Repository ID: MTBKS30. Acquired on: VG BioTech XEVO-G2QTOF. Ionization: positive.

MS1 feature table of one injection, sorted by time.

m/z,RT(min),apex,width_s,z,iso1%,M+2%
254.155,11.17,3.5e2,1,-,-,-
267.268,11.17,5.2e2,3,-,-,-
565.159,11.18,2.9e2,1,-,-,-
335.204,11.18,3.0e2,1,-,-,-
281.247,11.18,5.8e2,4,-,-,-
207.160,11.18,3.6e2,1,-,-,-
170.097,11.18,3.4e2,1,-,-,-
124.084,11.18,5.8e2,1,-,-,-
592.267,11.18,5.6e2,2,-,-,-
240.267,11.19,4.9e2,1,-,-,-
592.278,11.19,2.9e2,1,-,-,-
153.137,11.19,7.0e2,5,-,-,-
240.157,11.19,6.8e2,2,-,-,-
256.261,11.19,3.1e2,2,-,-,-
143.124,11.19,4.1e2,4,-,-,-
235.179,11.19,3.6e2,1,-,-,-
184.136,11.19,3.2e2,2,-,-,-
136.020,11.19,4.0e2,1,-,-,-
245.116,11.19,3.6e2,2,-,-,-
279.235,11.19,3.6e2,0,-,-,-
159.147,11.20,2.8e2,2,-,-,-
593.282,11.20,6.9e2,1,-,-,-
354.410,11.20,2.9e2,1,-,-,-
254.155,11.20,3.7e2,1,-,-,-
282.274,11.20,3.2e2,1,-,-,-
225.162,11.20,3.1e2,1,-,-,-
235.135,11.21,3.2e2,1,-,-,-
112.087,11.21,4.2e2,0,-,-,-
297.238,11.21,3.4e2,1,-,-,-
272.275,11.21,5.9e2,1,-,-,-
245.117,11.21,3.3e2,1,-,-,-
496.418,11.21,3.2e2,1,-,-,-
295.222,11.21,3.0e2,2,-,-,-
561.370,11.21,2.9e2,1,-,-,-
339.345,11.21,3.2e2,1,-,-,-
391.331,11.21,2.9e2,1,-,-,-
184.132,11.21,4.9e2,3,-,-,-
251.180,11.22,3.2e2,1,-,-,-
473.314,11.22,3.6e2,1,-,-,-
270.278,11.22,5.1e2,4,-,-,-
279.231,11.22,3.9e2,2,-,-,-
100.074,11.22,3.9e2,2,-,-,-
391.341,11.22,4.4e2,2,-,-,-
256.261,11.22,3.1e2,0,-,-,-
200.128,11.22,2.9e2,2,-,-,-
499.101,11.22,4.8e2,1,-,-,-
235.180,11.22,4.3e2,1,-,-,-
565.142,11.22,4.2e2,1,-,-,-
593.274,11.22,3.4e2,1,-,-,-
202.177,11.23,6.8e2,1,-,-,-
225.163,11.23,3.7e2,1,-,-,-
473.324,11.23,3.4e2,3,-,-,-
501.099,11.23,4.9e2,2,-,-,-
452.395,11.23,3.2e2,2,-,-,-
367.189,11.23,3.1e2,2,-,-,-
295.224,11.23,3.1e2,1,-,-,-
254.155,11.23,3.3e2,1,-,-,-
184.131,11.24,5.3e2,1,-,-,-
354.409,11.24,3.4e2,1,1,32,-
335.200,11.24,2.8e2,1,-,-,-
334.308,11.24,4.4e2,0,-,-,-
143.127,11.25,3.3e2,2,-,-,-
254.151,11.25,3.9e2,1,-,-,-
283.263,11.25,4.1e2,2,-,-,-
385.270,11.25,3.2e2,1,-,-,-
184.133,11.25,4.5e2,6,-,-,-
100.077,11.25,3.7e2,1,-,-,-
200.162,11.25,3.2e2,2,-,-,-
200.127,11.25,3.0e2,1,-,-,-
293.209,11.26,4.3e2,1,-,-,-
334.313,11.26,4.0e2,1,-,-,-
236.141,11.26,3.8e2,4,-,-,-
289.141,11.26,4.4e2,2,-,-,-
334.309,11.26,3.9e2,2,-,-,-
295.224,11.26,2.9e2,1,-,-,-
153.138,11.26,6.7e2,4,-,-,-
112.086,11.26,3.5e2,1,-,-,-
283.268,11.26,2.9e2,2,-,-,-
236.962,11.26,3.6e2,1,-,-,-
281.251,11.26,3.2e2,1,-,-,-
142.096,11.27,3.6e2,1,-,-,-
565.154,11.27,3.2e2,1,-,-,-
279.095,11.27,4.1e2,2,-,-,-
245.114,11.27,4.2e2,2,-,-,-
191.960,11.27,3.7e2,1,-,-,-
207.158,11.27,3.6e2,6,-,-,-
143.130,11.28,3.9e2,0,-,-,-
251.189,11.28,3.3e2,1,-,-,-
200.130,11.28,3.0e2,1,-,-,-
385.348,11.28,4.3e2,1,-,-,-
170.096,11.28,3.1e2,6,-,-,-
200.166,11.28,3.1e2,1,-,-,-
289.138,11.28,3.3e2,1,-,-,-
187.129,11.29,3.1e2,4,-,-,-
254.154,11.30,4.3e2,2,-,-,-
102.074,11.30,3.2e2,1,-,-,-
295.223,11.30,3.1e2,2,-,-,-
200.129,11.30,3.0e2,2,-,-,-
153.137,11.31,6.3e2,4,-,-,-
245.117,11.31,3.6e2,1,-,-,-
565.140,11.31,2.9e2,1,-,-,-
245.113,11.31,4.1e2,2,-,-,-
225.167,11.31,3.4e2,2,-,-,-
142.096,11.31,4.2e2,2,-,-,-
251.185,11.32,3.0e2,2,-,-,-
283.263,11.32,3.7e2,2,-,-,-
136.022,11.32,3.3e2,1,-,-,-
235.177,11.32,3.2e2,2,-,-,-
353.207,11.32,3.2e2,1,-,-,-
335.195,11.32,2.9e2,1,-,-,-
289.144,11.32,3.8e2,1,-,-,-
254.154,11.33,5.0e2,1,1,24,-
245.116,11.33,4.3e2,2,-,-,-
281.248,11.33,3.1e2,2,1,32,-
354.411,11.33,3.1e2,2,-,-,-
279.230,11.33,4.9e2,1,-,-,-
149.023,11.33,4.8e2,2,-,-,-
236.144,11.33,5.3e2,1,-,-,-
565.139,11.33,3.3e2,1,-,-,-
112.018,11.33,2.9e2,1,-,-,-
335.199,11.34,3.4e2,2,-,-,-
354.404,11.34,3.0e2,1,-,-,-
200.128,11.34,4.4e2,3,-,-,-
158.118,11.34,3.7e2,1,-,-,-
351.194,11.34,2.9e2,1,-,-,-
100.076,11.34,3.6e2,2,-,-,-
236.963,11.34,3.4e2,3,-,-,-
367.189,11.35,3.2e2,2,-,-,-
153.139,11.35,6.9e2,1,-,-,-
565.150,11.35,4.5e2,4,-,-,-
187.125,11.35,3.8e2,1,-,-,-
143.125,11.35,4.6e2,2,-,-,-
339.350,11.35,3.7e2,0,-,-,-
207.160,11.35,3.3e2,1,-,-,-
525.220,11.35,3.2e2,1,-,-,-
251.185,11.35,3.3e2,4,-,-,-
146.981,11.35,6.1e2,2,-,-,-
184.132,11.36,4.3e2,4,-,-,-
289.148,11.36,3.1e2,2,-,-,-
339.343,11.36,4.3e2,1,-,-,-
245.118,11.36,4.1e2,1,-,-,-
240.158,11.36,6.5e2,5,-,-,-
142.097,11.37,3.4e2,1,-,-,-
565.141,11.37,4.2e2,1,-,-,-
202.179,11.37,5.7e2,1,-,-,-
611.182,11.38,3.0e2,1,-,-,-
367.189,11.38,3.2e2,2,-,-,-
422.300,11.38,5.0e2,2,-,-,-
245.114,11.38,4.7e2,2,-,-,-
384.339,11.38,3.7e2,1,-,-,-
645.256,11.38,3.6e2,1,-,-,-
351.189,11.38,3.2e2,3,-,-,-
339.344,11.38,4.4e2,4,-,-,-
236.142,11.38,4.2e2,2,-,-,-
234.964,11.38,3.5e2,2,-,-,-
279.228,11.38,3.0e2,1,-,-,-
606.293,11.38,5.7e2,1,-,-,-
349.171,11.38,2.9e2,1,-,-,-
202.185,11.38,3.1e2,1,-,-,-
207.160,11.39,3.3e2,2,-,-,-
384.346,11.39,2.9e2,1,-,-,-
225.168,11.39,4.0e2,2,-,-,-
609.284,11.40,3.8e2,1,-,-,-
245.118,11.40,6.8e2,2,-,-,-
565.154,11.40,2.9e2,1,1,40,49
245.112,11.40,4.9e2,1,-,-,-
335.194,11.40,4.0e2,3,-,-,-
289.135,11.40,3.5e2,1,-,-,-
251.181,11.40,2.9e2,2,-,-,-
236.145,11.40,4.0e2,1,-,-,-
365.169,11.40,2.9e2,2,-,-,-
202.179,11.41,5.2e2,6,-,-,-
645.246,11.41,4.9e2,2,1,33,-
422.304,11.41,4.1e2,3,-,-,-
170.096,11.41,3.5e2,4,-,-,-
335.201,11.42,3.5e2,1,-,-,-
349.177,11.42,4.8e2,7,-,-,-
384.344,11.42,3.3e2,2,-,-,-
187.127,11.42,2.9e2,6,-,-,-
245.115,11.42,4.7e2,2,-,-,-
254.155,11.42,4.6e2,3,-,-,-
365.167,11.42,3.0e2,2,-,-,-
525.233,11.45,2.9e2,2,-,-,-
422.297,11.45,4.2e2,3,-,-,-
363.153,11.45,3.2e2,2,-,-,-
917.693,11.45,3.5e2,2,-,-,-
143.126,11.45,4.6e2,4,-,-,-
245.111,11.46,6.5e2,1,-,-,-
146.982,11.46,4.3e2,2,-,-,-
254.152,11.46,3.7e2,1,-,-,-
335.196,11.46,3.3e2,3,-,-,-
367.184,11.46,3.2e2,3,-,-,-
285.302,11.47,3.8e2,1,-,-,-
392.295,11.47,3.6e2,1,-,-,-
311.307,11.47,6.2e2,1,-,-,-
153.140,11.47,4.8e2,4,-,-,-
430.248,11.47,4.3e2,1,-,-,-
942.619,11.47,5.3e2,1,-,-,-
985.619,11.47,3.6e2,1,-,-,-
565.148,11.47,3.7e2,1,1,31,-
279.157,11.47,6.2e2,1,-,-,-
240.161,11.47,5.4e2,2,-,-,-
236.144,11.47,3.9e2,2,-,-,-
146.980,11.48,6.4e2,3,-,-,-
236.142,11.48,3.9e2,3,-,-,-
112.087,11.48,3.5e2,2,-,-,-
431.231,11.48,3.2e2,1,-,-,-
136.022,11.48,3.2e2,2,-,-,-
490.290,11.48,4.0e2,1,-,-,-
985.668,11.48,4.2e2,1,-,-,-
337.326,11.48,3.6e2,1,-,-,-
200.129,11.48,3.4e2,2,-,-,-
100.074,11.48,2.9e2,3,-,-,-
353.204,11.48,2.9e2,1,-,-,-
436.343,11.48,5.1e2,3,-,-,-
202.184,11.48,3.9e2,1,-,-,-
319.299,11.49,6.1e2,2,-,-,-
512.300,11.49,4.9e2,2,2,79,-
367.184,11.49,3.1e2,1,-,-,-
282.295,11.49,6.8e2,2,-,-,-
853.583,11.49,4.2e2,1,-,-,-
479.824,11.49,3.5e2,1,-,-,-
809.563,11.49,3.2e2,1,-,-,-
898.605,11.49,6.5e2,3,1,38,-
337.329,11.49,5.1e2,2,-,-,-
354.405,11.49,3.7e2,3,-,-,-
876.653,11.49,3.4e2,1,-,-,-
854.548,11.49,3.3e2,1,-,-,-
335.198,11.49,4.2e2,1,-,-,-
986.654,11.49,3.8e2,2,-,-,-
235.176,11.49,3.5e2,1,-,-,-
289.141,11.50,5.8e2,7,-,-,-
512.306,11.50,4.8e2,1,-,-,-
502.337,11.50,3.1e2,1,-,-,-
490.300,11.50,3.8e2,1,-,-,-
207.160,11.50,3.5e2,1,-,-,-
501.841,11.50,3.4e2,1,-,-,-
490.784,11.50,3.4e2,1,-,-,-
943.613,11.50,3.3e2,1,-,-,-
565.145,11.50,2.9e2,1,-,-,-
468.279,11.51,2.9e2,1,-,-,-
898.571,11.51,2.9e2,1,-,-,-
899.590,11.51,4.1e2,1,-,-,-
512.802,11.51,3.6e2,4,-,-,-
409.277,11.51,3.0e2,1,-,-,-
338.345,11.51,5.4e2,1,-,-,-
854.567,11.51,5.2e2,1,1,58,-
365.174,11.51,3.0e2,1,-,-,-
254.155,11.51,4.7e2,3,-,-,-
371.313,11.51,4.0e2,3,-,-,-
367.189,11.51,3.8e2,1,-,-,-
788.600,11.51,3.0e2,1,-,-,-
876.651,11.51,3.0e2,1,-,-,-
985.640,11.51,7.0e2,4,-,-,-
240.161,11.51,4.1e2,1,-,-,-
354.410,11.52,3.1e2,1,-,-,-
854.580,11.52,4.0e2,1,-,-,-
289.147,11.52,4.0e2,2,-,-,-
985.658,11.52,3.9e2,2,-,-,-
920.685,11.52,3.2e2,1,-,-,-
146.982,11.52,4.4e2,1,-,-,-
200.127,11.52,3.5e2,1,-,-,-
254.159,11.52,3.5e2,1,-,-,-
700.546,11.52,4.2e2,0,-,-,-
942.650,11.52,3.7e2,1,1,42,-
202.179,11.53,4.3e2,1,-,-,-
490.792,11.53,4.1e2,1,-,-,-
235.183,11.53,3.2e2,1,-,-,-
392.289,11.53,7.1e2,1,-,-,-
409.271,11.53,4.3e2,3,-,-,-
721.463,11.53,4.3e2,1,-,-,-
512.302,11.53,5.9e2,2,-,-,-
832.636,11.53,4.0e2,3,-,-,-
279.157,11.53,3.6e2,1,-,-,-
349.174,11.53,4.2e2,2,-,-,-
167.032,11.53,3.8e2,1,-,-,-
678.463,11.53,6.8e2,1,-,-,-
700.561,11.54,5.1e2,3,-,-,-
143.126,11.54,4.9e2,1,-,-,-
100.077,11.54,2.9e2,3,-,-,-
236.146,11.54,3.6e2,3,1,27,-
282.299,11.54,3.0e2,1,-,-,-
898.591,11.54,6.9e2,4,1,43,-
744.580,11.54,6.4e2,1,-,-,-
130.159,11.54,6.3e2,2,-,-,-
254.152,11.54,3.7e2,1,-,-,-
436.341,11.54,3.3e2,1,-,-,-
767.529,11.54,3.0e2,1,-,-,-
146.980,11.55,5.2e2,3,-,-,-
167.035,11.55,3.6e2,1,-,-,-
392.299,11.55,3.1e2,1,-,-,-
170.095,11.55,2.9e2,2,-,-,-
678.476,11.55,5.4e2,1,-,-,-
254.157,11.55,3.8e2,2,-,-,-
832.646,11.55,2.9e2,2,-,-,-
766.522,11.55,5.8e2,1,-,-,-
565.146,11.55,3.8e2,2,-,-,-
810.546,11.55,6.1e2,2,-,-,-
722.496,11.55,5.7e2,3,-,-,-
898.608,11.55,4.3e2,1,-,-,-
678.452,11.55,5.7e2,1,-,-,-
240.158,11.55,4.7e2,2,-,-,-
700.575,11.55,3.1e2,1,-,-,-
854.553,11.55,4.0e2,2,-,-,-
876.658,11.55,3.2e2,3,-,-,-
365.171,11.55,3.1e2,1,-,-,-
236.143,11.56,4.1e2,1,-,-,-
788.608,11.56,3.7e2,1,-,-,-
722.490,11.56,7.4e2,1,1,34,18
656.530,11.56,7.0e2,3,-,-,-
942.603,11.56,3.1e2,0,-,-,-
367.190,11.56,3.1e2,1,-,-,-
349.180,11.56,4.0e2,3,-,-,-
202.179,11.57,4.4e2,4,-,-,-
170.099,11.57,3.8e2,1,-,-,-
112.086,11.57,3.5e2,2,-,-,-
236.965,11.57,3.9e2,3,-,-,-
200.129,11.57,3.2e2,2,-,-,-
612.509,11.57,6.9e2,1,-,-,-
457.324,11.57,4.5e2,1,-,-,-
767.508,11.57,3.1e2,1,-,-,-
590.408,11.57,5.6e2,3,-,-,-
289.141,11.57,5.0e2,3,-,-,-
788.599,11.57,3.2e2,1,1,47,-
678.463,11.57,7.4e2,3,-,-,-
811.539,11.57,3.4e2,6,-,-,-
187.125,11.57,3.3e2,1,-,-,-
234.963,11.57,3.1e2,2,-,-,-
657.533,11.57,3.1e2,3,-,-,-
234.966,11.58,3.5e2,3,-,-,-
590.417,11.58,5.8e2,1,-,-,-
349.173,11.58,4.3e2,1,-,-,-
512.303,11.58,4.2e2,4,2,64,-
612.504,11.58,7.7e2,2,1,25,-
335.198,11.58,4.5e2,4,-,-,-
338.344,11.58,4.1e2,2,-,-,-
254.152,11.58,3.7e2,2,-,-,-
502.362,11.59,3.2e2,1,-,-,-
245.115,11.59,6.0e2,2,-,-,-
524.453,11.59,4.6e2,3,1,30,-
351.189,11.59,4.2e2,1,-,-,-
656.520,11.59,6.1e2,1,-,-,-
508.458,11.59,2.8e2,1,-,-,-
854.573,11.59,5.1e2,2,-,-,-
480.428,11.59,4.2e2,3,-,-,-
254.158,11.59,3.3e2,1,-,-,-
413.303,11.59,5.1e2,1,-,-,-
854.566,11.59,4.1e2,1,-,-,-
351.195,11.59,3.9e2,1,-,-,-
289.134,11.59,3.8e2,1,-,-,-
941.617,11.59,5.8e2,1,-,-,-
744.594,11.59,4.1e2,2,-,-,-
502.356,11.59,4.0e2,2,-,-,-
338.342,11.60,4.6e2,0,-,-,-
365.168,11.60,4.1e2,1,-,-,-
898.612,11.60,3.8e2,2,-,-,-
413.297,11.60,5.9e2,1,-,-,-
429.244,11.60,4.8e2,1,-,-,-
367.187,11.60,3.6e2,2,-,-,-
635.440,11.60,3.0e2,1,1,30,-
234.962,11.60,3.1e2,1,-,-,-
568.472,11.61,3.8e2,2,-,-,-
236.144,11.61,3.3e2,2,-,-,-
663.446,11.61,3.2e2,1,-,-,-
898.570,11.61,3.5e2,0,-,-,-
590.419,11.61,4.0e2,1,-,-,-
335.203,11.61,4.0e2,1,-,-,-
289.137,11.61,3.4e2,1,-,-,-
289.151,11.61,3.4e2,1,-,-,-
679.456,11.61,3.1e2,2,-,-,-
721.474,11.61,6.0e2,1,-,-,-
722.488,11.61,5.3e2,3,-,-,-
236.963,11.61,3.5e2,2,-,-,-
854.555,11.61,3.4e2,1,-,-,-
810.575,11.61,3.1e2,1,-,-,-
942.630,11.61,2.9e2,1,-,-,-
656.530,11.61,4.4e2,2,-,-,-
810.553,11.61,4.0e2,3,-,-,-
941.597,11.61,2.9e2,1,-,-,-
508.459,11.62,2.8e2,1,-,-,-
766.506,11.62,4.2e2,1,-,-,-
898.586,11.62,3.9e2,2,-,-,-
429.234,11.62,2.9e2,1,-,-,-
200.130,11.62,3.8e2,1,-,-,-
231.099,11.62,2.9e2,1,-,-,-
941.629,11.63,4.1e2,1,-,-,-
349.173,11.63,3.5e2,1,-,-,-
809.566,11.63,3.5e2,1,-,-,-
234.964,11.63,4.2e2,1,-,-,-
700.563,11.63,3.6e2,1,-,-,-
612.511,11.63,3.1e2,2,-,-,-
391.279,11.63,3.9e2,1,-,-,-
136.023,11.63,3.1e2,1,-,-,-
634.448,11.63,2.9e2,2,-,-,-
853.553,11.63,6.0e2,1,-,-,-
289.141,11.63,5.0e2,1,-,-,-
236.145,11.63,2.9e2,1,-,-,-
112.087,11.63,4.1e2,1,-,-,-
897.584,11.63,6.1e2,1,-,-,-
810.537,11.63,3.5e2,2,-,-,-
